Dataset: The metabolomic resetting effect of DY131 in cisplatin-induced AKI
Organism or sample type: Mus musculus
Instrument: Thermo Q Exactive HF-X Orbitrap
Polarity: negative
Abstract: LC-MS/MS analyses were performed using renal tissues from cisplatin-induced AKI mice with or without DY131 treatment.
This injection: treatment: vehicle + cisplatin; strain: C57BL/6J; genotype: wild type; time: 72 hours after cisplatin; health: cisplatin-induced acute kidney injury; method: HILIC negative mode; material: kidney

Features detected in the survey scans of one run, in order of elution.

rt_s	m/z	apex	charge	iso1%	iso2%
518	239.077	2.9e4	-	-	-
518	212.980	1.7e4	-	-	-
518	197.092	1.0e4	-	-	-
519	86.023	1.8e4	-	-	-
519	164.034	1.7e4	-	-	-
520	197.894	1.9e4	-	-	-
521	198.953	1.6e4	-	-	-
522	114.018	4.3e4	-	-	-
523	186.964	9.2e4	-	-	-
523	356.861	1.6e4	-	-	-
523	172.097	1.6e4	-	-	-
524	196.894	1.4e5	-	-	-
524	254.913	1.3e5	-	-	-
524	429.018	5.4e4	-	-	-
524	296.869	1.7e4	-	-	-
525	239.016	2.7e4	-	-	-
525	314.880	4.1e4	-	-	-
526	104.034	1.2e4	-	-	-
527	236.902	5.0e4	-	-	-
527	102.018	3.6e4	-	-	-
527	253.217	1.7e4	-	-	-
528	146.024	3.0e4	-	-	-
528	241.216	1.6e4	-	-	-
528	330.000	1.5e4	-	-	-
528	269.942	1.3e4	-	-	-
529	131.081	1.0e5	-	-	-
529	176.034	3.4e4	-	-	-
529	164.071	1.6e4	-	-	-
530	287.953	6.3e4	-	-	-
530	289.949	3.7e4	-	-	-
530	123.055	2.1e4	-	-	-
530	271.081	1.6e4	-	-	-
531	228.920	1.1e5	-	-	-
531	330.996	4.6e4	-	-	-
531	336.887	2.4e4	-	-	-
533	118.040	3.1e4	-	-	-
534	288.949	2.2e5	-	-	-
535	346.056	1.5e4	-	-	-
536	366.926	3.5e4	-	-	-
536	182.996	1.8e4	-	-	-
536	117.927	1.5e4	-	-	-
537	239.016	2.6e4	-	-	-
537	282.975	2.2e4	-	-	-
537	160.910	1.9e4	-	-	-
537	168.980	1.1e4	-	-	-
538	90.991	2.5e4	-	-	-
538	186.112	1.5e4	-	-	-
539	233.154	2.9e4	-	-	-
539	239.077	2.7e4	-	-	-
539	153.029	1.5e4	-	-	-
539	169.086	1.5e4	-	-	-
540	247.166	1.9e4	-	-	-
541	195.050	2.4e4	-	-	-
542	91.029	2.2e4	-	-	-
542	290.946	1.9e4	-	-	-
543	172.097	1.4e4	-	-	-
544	276.895	2.6e4	-	-	-
546	159.065	3.3e4	-	-	-
546	240.870	1.2e4	-	-	-
547	90.026	8.0e4	-	-	-
547	314.880	3.3e4	-	-	-
547	311.856	1.6e4	-	-	-
548	274.872	4.2e4	-	-	-
548	185.081	2.6e4	-	-	-
549	309.856	2.5e4	-	-	-
549	199.133	1.5e4	-	-	-
550	146.045	2.8e4	-	-	-
551	258.949	1.9e4	-	-	-
551	308.855	1.6e4	-	-	-
552	197.894	1.5e4	-	-	-
552	168.980	1.4e4	-	-	-
553	173.081	3.6e4	-	-	-
553	193.023	2.9e4	-	-	-
553	348.912	1.9e4	-	-	-
553	160.039	1.7e4	-	-	-
554	313.004	1.5e4	-	-	-
555	195.050	2.8e4	-	-	-
555	310.855	2.7e4	-	-	-
555	123.055	2.3e4	-	-	-
555	207.011	1.5e4	-	-	-
556	167.982	1.5e4	-	-	-
556	352.850	1.0e4	-	-	-
557	246.950	3.8e4	-	-	-
557	108.044	1.7e4	-	-	-
557	249.152	1.5e4	-	-	-
558	270.925	3.4e4	-	-	-
558	311.856	1.9e4	-	-	-
558	76.969	1.5e4	-	-	-
558	396.854	1.3e4	-	-	-
559	294.993	5.5e4	-	-	-
559	99.007	5.2e4	-	-	-
559	132.029	2.5e4	-	-	-
559	258.949	1.9e4	-	-	-
559	306.171	1.9e4	-	-	-
561	312.890	5.3e4	-	-	-
561	190.017	2.9e4	-	-	-
561	163.024	2.2e4	-	-	-
561	293.996	1.4e4	-	-	-
561	134.893	2.1e4	-	-	-
561	240.870	1.4e4	-	-	-
562	234.913	1.4e5	-	-	-
562	282.975	1.3e4	-	-	-
562	371.974	1.0e4	-	-	-
563	330.901	4.4e4	-	-	-
563	276.895	2.3e4	-	-	-
563	106.040	1.5e4	-	-	-
564	181.071	1.4e4	-	-	-
564	253.217	1.3e4	-	-	-
566	177.039	3.1e4	-	-	-
566	225.149	1.8e4	-	-	-
567	306.857	2.7e4	-	-	-
567	298.932	1.3e4	-	-	-
568	112.050	9.7e4	-	-	-
568	372.970	3.2e4	-	-	-
569	153.029	2.1e4	-	-	-
570	137.023	4.2e4	-	-	-
571	84.950	4.9e4	-	-	-
571	167.118	1.6e4	-	-	-
572	86.024	1.9e4	-	-	-
572	168.980	1.7e4	-	-	-
572	311.856	1.6e4	-	-	-
573	294.880	2.0e4	-	-	-
573	104.042	1.8e4	-	-	-
575	186.112	1.8e4	-	-	-
575	283.130	1.7e4	-	-	-
575	306.171	1.4e4	-	-	-
577	112.039	1.0e5	-	-	-
577	192.910	3.7e4	-	-	-
577	172.097	1.8e4	-	-	-
578	293.176	4.3e4	-	-	-
578	137.034	3.3e4	-	-	-
578	167.982	1.8e4	-	-	-
578	273.882	1.6e4	-	-	-
578	290.946	1.6e4	-	-	-
578	263.953	1.0e4	-	-	-
579	143.070	5.9e4	-	-	-
579	138.969	2.6e4	-	-	-
579	186.040	1.4e4	-	-	-
580	308.186	1.5e4	-	-	-
581	274.989	3.2e4	-	-	-
581	126.902	2.4e4	-	-	-
581	140.034	2.0e4	-	-	-
582	84.950	5.4e4	-	-	-
582	186.964	1.6e4	-	-	-
582	149.008	1.5e4	-	-	-
584	217.002	2.6e5	-	-	-
584	192.022	1.2e5	-	-	-
584	253.923	2.2e4	-	-	-
585	137.034	3.3e4	-	-	-
585	247.989	2.8e4	-	-	-
585	209.045	1.9e4	-	-	-
585	168.980	1.5e4	-	-	-
585	170.081	1.2e4	-	-	-
586	135.944	1.6e5	-	-	-
586	305.000	2.2e4	-	-	-
587	114.018	6.3e4	-	-	-
587	236.952	4.8e4	-	-	-
587	203.022	2.0e4	-	-	-
587	93.033	1.5e4	-	-	-
588	115.039	1.3e5	-	-	-
588	184.937	2.2e4	-	-	-
588	218.006	2.2e4	-	-	-
588	106.040	1.4e4	-	-	-
589	283.129	1.7e4	-	-	-
589	239.016	1.6e4	-	-	-
590	117.927	3.3e4	-	-	-
590	313.930	1.4e4	-	-	-
591	183.004	1.3e4	-	-	-
592	85.028	5.5e4	-	-	-
592	100.003	3.9e4	-	-	-
593	262.953	1.3e5	-	-	-
593	263.952	1.5e4	-	-	-
594	116.927	2.5e5	-	-	-
594	195.905	1.1e5	-	-	-
594	128.900	2.5e4	-	-	-
594	298.156	2.1e4	-	-	-
594	170.081	1.2e4	-	-	-
595	124.039	1.4e5	-	-	-
595	340.930	4.1e4	-	-	-
595	237.091	4.0e4	-	-	-
595	485.134	1.2e4	-	-	-
596	272.883	8.5e4	-	-	-
596	273.882	2.0e4	-	-	-
596	222.967	1.7e4	-	-	-
596	186.113	1.6e4	-	-	-
596	310.174	1.6e4	-	-	-
597	198.982	5.0e4	-	-	-
597	289.949	2.1e4	-	-	-
597	74.024	1.8e4	-	-	-
597	249.152	1.7e4	-	-	-
597	304.928	1.6e4	-	-	-
597	299.006	1.5e4	-	-	-
598	252.924	2.1e5	-	-	-
598	114.935	1.8e5	-	-	-
598	166.983	1.7e5	-	-	-
598	94.029	7.2e4	-	-	-
598	227.004	5.6e4	-	-	-
598	146.045	3.9e4	-	-	-
598	132.029	3.7e4	-	-	-
598	207.011	2.2e4	-	-	-
